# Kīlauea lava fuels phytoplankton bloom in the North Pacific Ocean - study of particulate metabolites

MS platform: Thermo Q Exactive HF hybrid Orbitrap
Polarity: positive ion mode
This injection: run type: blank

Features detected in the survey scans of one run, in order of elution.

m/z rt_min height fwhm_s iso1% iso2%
95.0444 2.35 3.2e4 17 - -
130.9666 2.35 2.3e5 91 - -
183.9886 2.35 1.2e5 325 - -
117.0670 2.35 8.8e4 4 - -
119.0796 2.35 7.0e4 3 - -
184.5400 2.35 6.8e4 12 - -
528.0731 2.35 5.6e4 3 - -
245.9155 2.35 5.1e4 70 - -
94.0736 2.35 5.1e4 4 - -
245.1588 2.35 3.5e4 2 - -
118.9676 2.35 3.2e4 15 - -
103.0506 2.35 3.1e4 36 - -
134.0934 2.36 6.2e5 3 9 -
121.0952 2.36 2.3e5 2 - -
146.0918 2.36 1.8e5 4 - -
222.5785 2.36 9.3e4 6 - -
119.0715 2.36 7.9e4 3 - -
181.1273 2.36 6.4e4 4 - -
249.0848 2.36 5.0e4 3 - -
174.0696 2.36 4.6e4 3 - -
96.9614 2.36 4.5e4 6 - -
526.0759 2.36 4.3e4 3 - -
120.0764 2.36 4.3e4 2 - -
101.0965 2.36 3.8e4 137 - -
211.1329 2.36 3.6e4 7 - -
118.0733 2.36 1.5e5 3 - -
378.2149 2.36 1.3e5 4 25 -
133.0856 2.36 8.6e4 4 - -
171.1016 2.36 8.3e4 116 - -
163.1198 2.36 6.8e4 4 - -
229.0723 2.36 6.4e4 211 - -
132.0778 2.36 5.8e4 4 - -
200.9909 2.36 4.8e4 3 - -
122.0986 2.36 4.1e4 1 - -
93.0673 2.36 3.4e4 2 - -
111.0206 2.37 4.1e5 2 - -
222.5772 2.37 1.1e5 4 - -
125.9644 2.37 4.2e4 114 - -
133.1013 2.37 3.4e4 67 - -
392.2877 2.37 3.3e4 352 - -
315.0954 2.37 3.2e4 55 - -
146.0934 2.37 4.8e5 4 - -
120.0889 2.37 1.3e5 3 - -
141.9834 2.37 6.9e4 5 - -
186.9810 2.37 6.8e4 121 - -
292.8854 2.37 3.6e4 2 - -
177.1325 2.38 4.1e5 4 13 -
147.6414 2.38 1.3e5 4 - -
148.5722 2.38 1.2e5 3 - -
119.0858 2.38 4.9e4 17 - -
110.0549 2.38 3.3e4 286 - -
119.0692 2.38 1.4e5 1 - -
159.9650 2.38 5.2e4 99 - -
236.0741 2.38 4.3e4 22 - -
135.1017 2.38 4.1e4 101 - -
111.5220 2.38 4.1e4 6 - -
197.0969 2.39 5.3e4 3 - -
124.0759 2.39 3.3e4 49 - -
160.1332 2.40 2.4e5 3 - -
142.1228 2.40 1.3e5 4 - -
151.0915 2.40 6.6e4 3 - -
205.1912 2.40 6.4e4 3 - -
292.8854 2.42 3.2e4 43 - -
141.9834 2.42 7.7e4 2 - -
164.1202 2.42 3.2e4 3 - -
129.0546 2.43 3.5e4 11 - -
211.0965 2.45 3.5e4 111 - -
133.9748 2.46 5.4e4 161 - -
150.0142 2.48 3.1e5 210 - -
154.9669 2.48 3.6e4 140 - -
141.9836 2.50 7.8e4 5 - -
207.1431 2.50 3.9e4 2 - -
278.8904 2.50 3.2e4 91 - -
111.5221 2.51 3.4e4 4 - -
99.5127 2.51 1.8e5 165 - -
214.0639 2.52 4.6e4 2 - -
99.0140 2.52 8.2e4 1 - -
111.5219 2.54 3.4e4 6 - -
108.0579 2.54 8.2e4 329 - -
187.1442 2.54 5.3e4 4 - -
170.1176 2.55 3.2e4 4 - -
214.1154 2.55 5.2e4 15 - -
141.9836 2.56 6.8e4 4 - -
295.1573 2.56 5.4e4 3 - -
200.9912 2.56 3.8e4 11 - -
237.1650 2.59 5.6e4 3 - -
99.0141 2.59 8.6e4 3 - -
141.9835 2.59 7.1e4 1 - -
119.0858 2.59 5.0e4 40 - -
177.1325 2.60 6.6e4 3 - -
148.0185 2.60 5.5e5 294 - -
181.0859 2.60 3.7e4 48 - -
232.9281 2.61 4.3e4 54 - -
167.0555 2.62 7.0e4 4 - -
214.1549 2.63 3.9e4 4 - -
214.0641 2.63 5.0e4 5 - -
190.0714 2.64 3.3e4 3 - -
149.0234 2.64 5.9e5 50 - -
141.9835 2.66 8.8e4 4 - -
214.1102 2.67 8.1e4 2 - -
99.0141 2.67 7.9e4 1 - -
127.9824 2.68 3.3e4 94 - -
111.5218 2.69 3.3e4 2 - -
104.1074 2.70 3.2e4 70 - -
236.0741 2.71 4.6e4 14 - -
245.1587 2.73 3.5e4 3 - -
447.3470 2.74 3.2e4 69 - -
141.9835 2.74 7.4e4 5 - -
214.0639 2.74 4.8e4 5 - -
99.0141 2.77 9.0e4 4 - -
141.9835 2.78 5.8e4 2 - -
273.9548 2.78 5.4e4 150 - -
371.2276 2.79 2.5e5 5 20 -
393.2095 2.79 7.4e4 5 - -
135.9652 2.79 4.0e4 162 - -
222.5788 2.79 3.9e4 2 - -
416.2855 2.80 1.3e5 5 23 -
173.9595 2.80 3.5e4 15 - -
141.9835 2.81 7.5e4 1 - -
111.5222 2.81 3.7e4 12 - -
99.0141 2.82 9.3e4 3 - -
339.9001 2.82 6.1e4 4 - -
97.0653 2.82 1.2e5 85 - -
341.8981 2.82 4.4e4 2 - -
214.0636 2.83 5.0e4 5 - -
337.9022 2.83 3.3e4 4 - -
255.9442 2.83 1.3e5 233 - -
448.2755 2.83 1.1e5 8 19 -
216.0962 2.84 1.4e5 40 - -
139.9822 2.84 1.0e5 215 - -
129.0546 2.84 3.7e4 3 - -
273.1268 2.86 7.5e4 186 - -
141.9835 2.86 6.7e4 5 - -
233.9667 2.86 6.2e4 204 - -
303.8838 2.88 7.9e4 178 - -
99.0141 2.90 9.6e4 12 - -
214.9006 2.90 4.0e4 35 - -
213.2829 2.90 4.0e4 17 - -
146.0933 2.91 4.2e5 4 6 -
402.2335 2.91 2.0e5 4 17 -
200.9900 2.91 3.7e4 7 - -
173.9582 2.91 3.3e4 9 - -
177.1324 2.91 3.0e5 4 10 -
141.9832 2.91 7.0e4 2 - -
249.1648 2.91 4.4e4 4 - -
111.0206 2.92 4.3e5 34 - -
214.0638 2.94 4.0e4 3 - -
200.9912 2.95 3.7e4 6 - -
208.1906 2.98 3.3e4 5 - -
163.1329 2.98 1.9e5 6 - -
190.0321 2.99 6.5e4 4 - -
214.0638 2.99 4.3e4 3 - -
101.5280 3.00 3.2e4 26 - -
275.8889 3.01 4.9e4 137 - -
263.9260 3.03 5.4e4 146 - -
200.9899 3.03 3.5e4 5 - -
111.0556 3.03 3.3e4 138 - -
111.5221 3.04 3.9e4 5 - -
197.0964 3.04 9.7e4 2 - -
151.0910 3.05 1.2e5 2 - -
99.0141 3.06 8.3e4 3 - -
111.5219 3.06 3.9e4 4 - -
141.9835 3.07 7.4e4 9 - -
111.0206 3.07 4.4e5 17 - -
214.0638 3.07 4.8e4 2 - -
236.0740 3.07 3.6e4 9 - -
151.0915 3.08 2.0e5 3 13 -
198.1004 3.08 3.3e4 3 - -
197.0970 3.08 2.4e5 4 12 -
216.0950 3.08 1.4e5 15 - -
241.1484 3.08 4.5e4 3 - -
150.0852 3.09 6.6e5 4 - -
228.0689 3.09 5.1e5 278 - -
218.0726 3.09 8.0e4 4 - -
141.9835 3.09 7.1e4 3 - -
178.0801 3.09 6.6e4 4 - -
247.9433 3.09 3.9e4 49 - -
149.0790 3.11 4.1e4 3 - -
98.0140 3.11 4.0e4 29 - -
111.5221 3.11 4.5e4 7 - -
391.0305 3.11 3.1e4 90 - -
145.0002 3.12 7.7e4 163 - -
99.0141 3.15 7.8e4 2 - -
214.0639 3.15 4.5e4 7 - -
140.9958 3.15 3.5e4 69 - -
222.5794 3.16 3.9e4 3 - -
172.9961 3.16 3.1e4 4 - -
129.0544 3.17 3.4e4 6 - -
141.9835 3.18 8.1e4 5 - -
222.5780 3.18 4.5e4 17 - -
207.9855 3.20 4.1e4 254 - -
102.1281 3.20 3.0e5 1 - -
195.0878 3.22 1.5e5 434 - -
99.0140 3.22 8.1e4 2 - -
336.2018 3.24 3.7e4 4 - -
173.9585 3.24 3.2e4 35 - -
99.0141 3.25 8.9e4 2 - -
200.9912 3.25 4.2e4 10 - -
216.0951 3.26 1.4e5 33 - -
111.0206 3.27 4.3e5 4 - -
99.0140 3.28 8.3e4 1 - -
204.1230 3.28 6.3e4 3 - -
232.1544 3.28 5.5e4 4 - -
233.1121 3.28 3.4e4 70 - -
111.5220 3.29 3.8e4 4 - -
214.1151 3.30 5.7e4 53 - -
187.0965 3.30 4.8e4 6 - -
90.5074 3.30 3.2e4 8 - -
99.0140 3.30 7.8e4 1 - -
222.5782 3.31 4.3e4 9 - -
200.9910 3.31 3.8e4 2 - -
236.0741 3.32 3.5e4 19 - -
202.1439 3.33 4.6e4 6 - -
213.2829 3.33 4.0e4 10 - -
111.5220 3.33 4.3e4 2 - -
111.0205 3.34 4.3e5 2 - -
111.0206 3.37 5.0e5 6 - -
214.0641 3.39 5.0e4 8 - -
111.5220 3.39 4.1e4 3 - -
185.1172 3.40 6.5e4 48 - -
374.2206 3.40 6.5e4 3 - -
118.1229 3.40 1.2e5 1 - -
119.0857 3.41 4.7e4 11 - -
149.0234 3.43 5.4e5 9 - -
141.9835 3.45 8.4e4 63 - -
109.0420 3.46 3.6e4 14 - -
111.5221 3.47 4.7e4 4 - -
199.0965 3.47 3.3e4 27 - -
176.0135 3.49 3.5e5 358 - -
115.9644 3.49 1.4e5 53 - -
260.9538 3.50 4.7e4 120 - -
214.0641 3.51 3.9e4 3 - -
99.0141 3.51 7.5e4 3 - -
111.5220 3.52 5.1e4 5 - -
99.0139 3.55 8.0e4 2 - -
172.9957 3.55 3.1e4 6 - -
273.1672 3.57 4.0e4 10 - -
132.5313 3.57 3.4e4 13 - -
251.1853 3.58 7.6e4 9 - -
99.0141 3.58 7.3e4 3 - -
163.0390 3.58 7.0e4 4 - -
173.9593 3.58 3.3e4 27 - -
213.2829 3.59 3.2e4 7 - -
250.0509 3.60 3.2e4 51 - -
188.5634 3.61 1.3e5 29 - -
433.0296 3.61 5.7e4 46 - -
111.0206 3.62 5.9e5 24 - -
184.9856 3.62 1.6e5 244 - -
222.5783 3.62 4.6e4 16 - -
112.5199 3.62 3.2e4 11 - -
157.0860 3.62 9.1e4 70 - -
99.0141 3.62 7.9e4 6 - -
254.0700 3.62 6.1e4 3 - -
111.5222 3.62 5.9e4 8 - -
434.2859 3.62 5.7e4 3 - -
172.9952 3.62 3.2e4 11 - -
415.2540 3.63 1.8e5 4 - -
460.3119 3.64 1.0e5 4 - -
437.2360 3.65 6.1e4 4 - -
416.2574 3.65 4.4e4 3 - -
254.1912 3.65 3.3e4 3 - -
492.3019 3.65 9.3e4 6 24 -
198.1489 3.66 3.8e4 3 - -
111.5220 3.70 4.6e4 2 - -
99.0141 3.71 8.2e4 2 - -
446.2600 3.73 2.2e5 3 20 -
99.0141 3.74 6.5e4 4 - -
234.1337 3.74 2.2e5 3 13 -
262.1650 3.74 1.8e5 4 16 -
173.0809 3.75 2.0e5 4 - -
239.0891 3.75 1.3e5 4 - -
111.5222 3.75 5.1e4 3 - -
199.0966 3.75 3.3e4 10 - -
117.9548 3.76 3.5e4 263 - -
111.5217 3.81 4.4e4 2 - -
119.0858 3.85 4.4e4 20 - -
172.9960 3.85 3.4e4 16 - -
167.0864 3.87 3.6e4 3 - -
222.5776 3.87 3.3e4 3 - -
111.5221 3.88 5.1e4 5 - -
173.9594 3.88 3.4e4 14 - -
151.0915 3.89 8.2e4 4 - -
163.0390 3.89 4.4e4 4 - -
214.0637 3.89 4.1e4 7 - -
183.0782 3.89 4.2e5 4 7 -
236.1130 3.89 2.2e5 4 - -
231.1228 3.89 4.5e4 3 - -
264.1443 3.89 4.1e4 3 - -
241.0683 3.89 3.6e4 4 - -
98.9847 3.90 1.7e5 4 - -
155.0468 3.90 5.0e4 4 - -
149.0234 3.91 5.4e5 46 - -
116.0022 3.91 3.5e5 319 - -
217.1911 3.91 1.1e5 8 - -
159.0653 3.91 1.0e5 4 - -
157.1700 3.91 2.2e5 5 - -
172.1332 3.92 4.8e5 8 11 -
109.1016 3.92 2.5e5 9 - -
173.1173 3.92 4.3e4 11 - -
189.9798 3.92 7.8e4 260 - -
222.5805 3.93 4.1e4 5 - -
117.0282 3.93 3.3e4 5 - -
124.1123 3.93 4.4e5 3 9 -
210.1101 3.93 3.7e5 3 8 -
107.0859 3.93 1.5e5 4 - -
135.0806 3.93 1.2e5 4 - -
152.1070 3.93 8.6e4 3 - -
154.5677 3.93 5.1e4 3 - -
198.0011 3.93 4.7e4 212 - -
152.0165 3.93 3.5e4 15 - -
146.0601 3.93 3.4e4 4 - -
125.0963 3.94 2.7e5 4 11 -
153.0911 3.94 2.5e5 4 10 -
119.0858 3.94 4.0e4 21 - -
267.1016 3.94 6.6e4 3 - -
156.9907 3.95 2.5e5 100 - -
292.0266 3.95 4.7e4 4 - -
111.5219 3.96 4.9e4 2 - -
315.0954 3.96 3.7e4 96 - -
123.0555 3.96 3.3e4 9 - -
227.1481 3.98 6.1e4 4 - -
232.1545 3.98 3.9e4 4 - -
173.9596 3.99 3.5e4 25 - -
176.9916 4.01 5.5e4 108 - -
207.1592 4.02 3.5e4 5 - -
102.0276 4.03 3.6e4 4 - -
418.2469 4.04 1.3e5 2 17 -
99.0142 4.04 7.3e4 11 - -
292.8854 4.04 3.3e4 80 - -
111.0206 4.04 5.4e5 4 - -
212.1184 4.06 9.0e4 4 - -
172.9963 4.07 3.9e4 21 - -
174.1489 4.10 7.5e4 3 - -
156.1383 4.10 5.1e4 3 - -
111.0206 4.12 5.8e5 6 - -
111.5222 4.12 5.5e4 5 - -
536.3283 4.13 8.5e4 5 27 -
102.0410 4.13 3.7e4 33 - -
142.1227 4.14 5.7e4 7 - -
156.9907 4.15 2.4e5 4 - -
459.2802 4.15 1.3e5 3 23 -
504.3382 4.15 7.6e4 3 - -
481.2623 4.16 4.5e4 3 - -
111.5379 4.16 4.8e4 6 - -
188.5635 4.17 1.6e5 33 - -
274.0896 4.17 3.4e4 4 - -
317.0911 4.17 3.2e4 38 - -
340.0721 4.19 3.9e4 53 - -
111.5220 4.20 5.7e4 2 - -
230.1752 4.20 5.1e4 7 - -
214.0637 4.20 3.8e4 10 - -
255.0111 4.20 3.7e4 9 - -
156.9907 4.21 2.5e5 3 - -
230.1500 4.21 7.4e4 3 - -
156.9906 4.22 2.6e5 5 - -
490.2861 4.22 2.3e5 3 23 -
99.0140 4.22 5.9e4 3 - -
214.1150 4.22 4.0e4 16 - -
111.0206 4.26 6.0e5 3 - -
252.0802 4.26 2.2e5 3 16 -
405.1351 4.26 1.5e5 3 - -
382.1562 4.26 5.1e4 2 - -
382.1497 4.26 2.0e5 3 - -
467.1057 4.26 8.6e4 3 - -
231.5669 4.26 8.3e4 3 - -
99.0140 4.26 6.2e4 4 - -
222.5789 4.26 5.2e4 25 - -
111.5378 4.26 3.6e4 4 - -
130.1228 4.26 3.1e4 3 - -
188.5634 4.27 1.6e5 14 - -
111.9848 4.28 1.5e5 268 - -
102.0275 4.28 4.3e4 7 - -
210.1064 4.29 3.5e4 2 - -
153.0547 4.30 3.9e4 16 - -
111.5220 4.31 5.7e4 2 - -
99.0141 4.31 6.4e4 18 - -
504.2653 4.32 3.3e4 2 - -
117.0281 4.32 3.2e4 19 - -
111.5380 4.32 3.9e4 6 - -
123.9646 4.33 1.5e5 92 - -
111.5221 4.33 5.9e4 5 - -
173.9590 4.33 3.3e4 4 - -
156.9906 4.34 2.4e5 4 - -
120.0238 4.35 6.6e5 5 - -
121.9664 4.35 3.8e5 66 - -
169.0088 4.35 6.0e4 62 - -
214.0693 4.37 5.9e4 2 - -
102.0275 4.37 4.7e4 8 - -
173.9583 4.37 3.1e4 5 - -
222.5788 4.39 4.3e4 5 - -
268.8814 4.39 4.3e4 86 - -
371.2653 4.41 3.8e4 2 - -
111.5220 4.41 5.5e4 4 - -
111.0206 4.42 6.2e5 12 - -
120.0238 4.42 5.9e5 14 - -
173.9591 4.42 3.4e4 11 - -
224.9885 4.42 3.1e4 25 - -
111.5376 4.43 3.2e4 6 - -
119.0857 4.44 3.5e4 12 - -
462.2731 4.46 1.5e5 2 16 -
